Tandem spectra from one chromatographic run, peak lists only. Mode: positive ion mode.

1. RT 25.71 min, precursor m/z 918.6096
420.2306 [249] / 447.2175 [220] / 465.2283 [995] / 466.2314 [331] / 479.2438 [306] / 491.2076 [482] / 503.2440 [999] / 504.2474 [402] / 579.2595 [253] / 607.2542 [249] / 639.2806 [742] / 640.2839 [296] / 885.5514 [905] / 886.5549 [592].

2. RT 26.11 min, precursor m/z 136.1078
79.0537 [314] / 106.0652 [509] / 120.0802 [681] / 121.0882 [999] / 134.0955 [333].

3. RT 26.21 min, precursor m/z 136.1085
77.0384 [72] / 79.0539 [53] / 106.0643 [55] / 120.0803 [162] / 121.0876 [161] / 134.0960 [95] / 136.1115 [999].

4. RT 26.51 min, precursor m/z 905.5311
459.2161 [245] / 479.1615 [331] / 480.1680 [149] / 493.1773 [266] / 494.1851 [352] / 495.1897 [255] / 567.2133 [502] / 568.2184 [187] / 569.2114 [148] / 626.2277 [150] / 627.2346 [633] / 628.2372 [251] / 629.2344 [194] / 905.5317 [999].

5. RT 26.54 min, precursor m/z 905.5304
459.2156 [233] / 479.1614 [220] / 480.1664 [167] / 493.1775 [237] / 494.1838 [298] / 495.1887 [200] / 539.1816 [120] / 567.2133 [490] / 568.2166 [161] / 569.2117 [141] / 627.2335 [629] / 628.2356 [213] / 629.2326 [192] / 905.5303 [999].

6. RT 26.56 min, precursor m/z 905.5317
459.2164 [201] / 460.2227 [148] / 479.1616 [231] / 480.1671 [131] / 493.1778 [253] / 494.1843 [316] / 495.1901 [212] / 539.1829 [149] / 567.2141 [435] / 568.2170 [139] / 627.2349 [547] / 628.2375 [199] / 629.2333 [158] / 905.5319 [999].

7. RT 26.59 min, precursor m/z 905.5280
459.2160 [215] / 479.1613 [290] / 480.1664 [162] / 493.1764 [281] / 494.1836 [375] / 495.1899 [253] / 567.2137 [462] / 568.2159 [200] / 569.2105 [156] / 626.2271 [133] / 627.2344 [575] / 628.2365 [235] / 629.2333 [177] / 905.5306 [999].

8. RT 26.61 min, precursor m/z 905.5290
459.2163 [209] / 479.1617 [300] / 480.1672 [162] / 493.1772 [252] / 494.1841 [355] / 495.1902 [267] / 567.2141 [501] / 568.2167 [183] / 569.2120 [166] / 626.2273 [139] / 627.2343 [626] / 628.2360 [232] / 629.2328 [188] / 905.5311 [999].

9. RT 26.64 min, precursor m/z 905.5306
459.2161 [227] / 479.1610 [307] / 480.1665 [173] / 493.1777 [262] / 494.1836 [306] / 495.1895 [235] / 539.1826 [141] / 567.2128 [474] / 568.2159 [164] / 626.2265 [142] / 627.2335 [587] / 628.2362 [236] / 629.2317 [199] / 905.5300 [999].

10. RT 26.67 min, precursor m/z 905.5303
459.2157 [220] / 479.1608 [302] / 480.1661 [158] / 493.1764 [280] / 494.1833 [348] / 495.1893 [255] / 567.2128 [497] / 568.2157 [184] / 569.2101 [138] / 626.2263 [137] / 627.2332 [599] / 628.2355 [236] / 629.2322 [192] / 905.5297 [999].

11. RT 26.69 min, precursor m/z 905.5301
459.2153 [233] / 479.1610 [284] / 480.1658 [143] / 493.1765 [287] / 494.1836 [366] / 495.1884 [222] / 567.2134 [489] / 568.2159 [185] / 569.2112 [146] / 626.2266 [141] / 627.2335 [558] / 628.2352 [221] / 629.2321 [221] / 905.5295 [999].

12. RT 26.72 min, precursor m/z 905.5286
459.2151 [244] / 479.1607 [322] / 480.1651 [175] / 493.1759 [274] / 494.1826 [390] / 495.1884 [268] / 496.1837 [135] / 567.2122 [533] / 568.2156 [202] / 569.2109 [146] / 627.2332 [621] / 628.2350 [229] / 629.2316 [208] / 905.5293 [999].

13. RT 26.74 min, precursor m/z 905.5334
459.2169 [222] / 479.1623 [317] / 480.1669 [167] / 493.1779 [253] / 494.1844 [398] / 495.1897 [258] / 567.2141 [516] / 568.2178 [191] / 569.2126 [153] / 626.2269 [132] / 627.2344 [538] / 628.2369 [244] / 629.2339 [182] / 905.5316 [999].

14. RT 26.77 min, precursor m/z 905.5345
459.2166 [224] / 479.1622 [318] / 480.1673 [167] / 493.1774 [259] / 494.1848 [382] / 495.1899 [261] / 539.1826 [140] / 567.2144 [498] / 568.2177 [196] / 569.2125 [167] / 627.2350 [599] / 628.2380 [231] / 629.2338 [185] / 905.5318 [999].

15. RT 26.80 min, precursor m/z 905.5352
459.2161 [242] / 479.1612 [330] / 480.1668 [170] / 493.1774 [283] / 494.1838 [385] / 495.1893 [250] / 539.1827 [142] / 567.2136 [527] / 568.2174 [198] / 569.2122 [175] / 627.2349 [636] / 628.2369 [239] / 629.2334 [205] / 905.5314 [999].

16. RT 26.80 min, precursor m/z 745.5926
743.5774 [46] / 745.5925 [999].

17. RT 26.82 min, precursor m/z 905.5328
459.2162 [232] / 479.1618 [290] / 480.1666 [157] / 493.1772 [273] / 494.1841 [372] / 495.1892 [259] / 539.1821 [132] / 567.2141 [510] / 568.2169 [179] / 569.2119 [156] / 627.2347 [625] / 628.2374 [250] / 629.2328 [201] / 905.5312 [999].

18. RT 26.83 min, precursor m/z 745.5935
743.5748 [42] / 745.5921 [999].

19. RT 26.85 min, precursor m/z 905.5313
459.2160 [209] / 479.1613 [276] / 480.1661 [153] / 493.1771 [249] / 494.1845 [335] / 495.1893 [224] / 567.2137 [501] / 568.2169 [177] / 569.2114 [140] / 626.2266 [126] / 627.2339 [589] / 628.2363 [232] / 629.2325 [215] / 905.5306 [999].

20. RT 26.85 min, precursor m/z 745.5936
743.5784 [42] / 745.5925 [999].

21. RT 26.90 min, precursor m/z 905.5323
459.2170 [200] / 479.1622 [235] / 480.1686 [132] / 493.1778 [241] / 494.1850 [303] / 495.1891 [187] / 567.2141 [478] / 568.2175 [173] / 569.2132 [135] / 626.2271 [145] / 627.2346 [603] / 628.2370 [231] / 629.2332 [213] / 905.5311 [999].

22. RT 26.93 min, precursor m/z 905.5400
459.2166 [194] / 479.1622 [269] / 480.1676 [150] / 493.1781 [223] / 494.1848 [315] / 495.1904 [226] / 567.2145 [487] / 568.2177 [167] / 569.2122 [174] / 626.2279 [143] / 627.2352 [625] / 628.2377 [249] / 629.2341 [192] / 905.5318 [999].

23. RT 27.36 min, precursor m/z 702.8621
90.9764 [423] / 158.9639 [137] / 226.9511 [999] / 227.9548 [45] / 294.9382 [104] / 362.9256 [215] / 430.9126 [77].

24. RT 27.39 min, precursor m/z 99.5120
55.9342 [125] / 57.9344 [174] / 72.9368 [449] / 77.9984 [368] / 78.9987 [162] / 79.9962 [102] / 81.9375 [217] / 82.9964 [160] / 87.0040 [999] / 88.0040 [444] / 89.0021 [203] / 96.0094 [290] / 97.0095 [396] / 98.0066 [187].

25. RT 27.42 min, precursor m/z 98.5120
55.9342 [87] / 57.9347 [53] / 59.9299 [36] / 72.9368 [354] / 77.9987 [376] / 78.9989 [67] / 81.9373 [175] / 82.9963 [136] / 86.0061 [37] / 87.0039 [999] / 88.0041 [172] / 89.0020 [41] / 96.0093 [204] / 97.0096 [144].

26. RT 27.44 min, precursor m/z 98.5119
55.9342 [33] / 68.9931 [66] / 72.9369 [287] / 77.9986 [443] / 78.9989 [71] / 81.9371 [142] / 82.9963 [208] / 86.0061 [57] / 87.0039 [999] / 88.0041 [115] / 89.0017 [32] / 96.0091 [219] / 96.9995 [32] / 97.0094 [106].

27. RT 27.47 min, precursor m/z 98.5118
55.9344 [36] / 68.9935 [67] / 72.9369 [295] / 77.9986 [518] / 78.9990 [39] / 81.9372 [131] / 82.9964 [198] / 86.0061 [49] / 87.0039 [999] / 88.0043 [85] / 90.9477 [31] / 96.0093 [178] / 96.9995 [38] / 97.0094 [49].

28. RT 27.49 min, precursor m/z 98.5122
55.9344 [38] / 68.9935 [79] / 72.9372 [279] / 77.0013 [32] / 77.9988 [500] / 78.9992 [35] / 81.9376 [130] / 82.9966 [259] / 86.0066 [42] / 87.0042 [999] / 88.0046 [68] / 96.0095 [160] / 97.0000 [36] / 97.0100 [42].

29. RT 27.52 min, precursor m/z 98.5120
55.9344 [36] / 68.9933 [87] / 72.9370 [271] / 77.0006 [26] / 77.9987 [498] / 78.9990 [31] / 81.9374 [126] / 82.9964 [208] / 86.0062 [48] / 87.0039 [999] / 88.0042 [52] / 96.0094 [170] / 96.9995 [42] / 97.0091 [34].

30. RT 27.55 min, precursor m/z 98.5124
55.9344 [36] / 68.9933 [61] / 72.9369 [267] / 77.0010 [24] / 77.9986 [551] / 78.9990 [27] / 81.9374 [124] / 82.9964 [256] / 86.0064 [54] / 87.0039 [999] / 88.0043 [58] / 96.0092 [155] / 96.9999 [36] / 97.0093 [38].

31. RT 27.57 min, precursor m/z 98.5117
55.9344 [32] / 68.9934 [64] / 72.9371 [272] / 77.0011 [20] / 77.9986 [505] / 81.9373 [133] / 82.9965 [205] / 86.0062 [39] / 87.0040 [999] / 88.0043 [46] / 96.0093 [155] / 96.9996 [41] / 97.0095 [37].

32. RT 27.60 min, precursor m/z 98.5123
55.9343 [63] / 68.9934 [74] / 72.9369 [377] / 77.9986 [410] / 78.9993 [25] / 81.9373 [190] / 82.9965 [209] / 86.0065 [53] / 87.0040 [999] / 88.0042 [48] / 90.9477 [27] / 96.0095 [182] / 96.9997 [25] / 97.0094 [38].

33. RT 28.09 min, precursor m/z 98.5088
55.9345 [107] / 72.9371 [361] / 77.9985 [326] / 81.9370 [183] / 82.9963 [114] / 86.0062 [65] / 87.0040 [999] / 88.0044 [58] / 90.9482 [49] / 96.0094 [188].

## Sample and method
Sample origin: Pseudo-nitzschia multistriata
MS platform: Bruker Daltonics maXis series
Medium: artificial sea water
Material: cell pellet endo-metabolites
Project: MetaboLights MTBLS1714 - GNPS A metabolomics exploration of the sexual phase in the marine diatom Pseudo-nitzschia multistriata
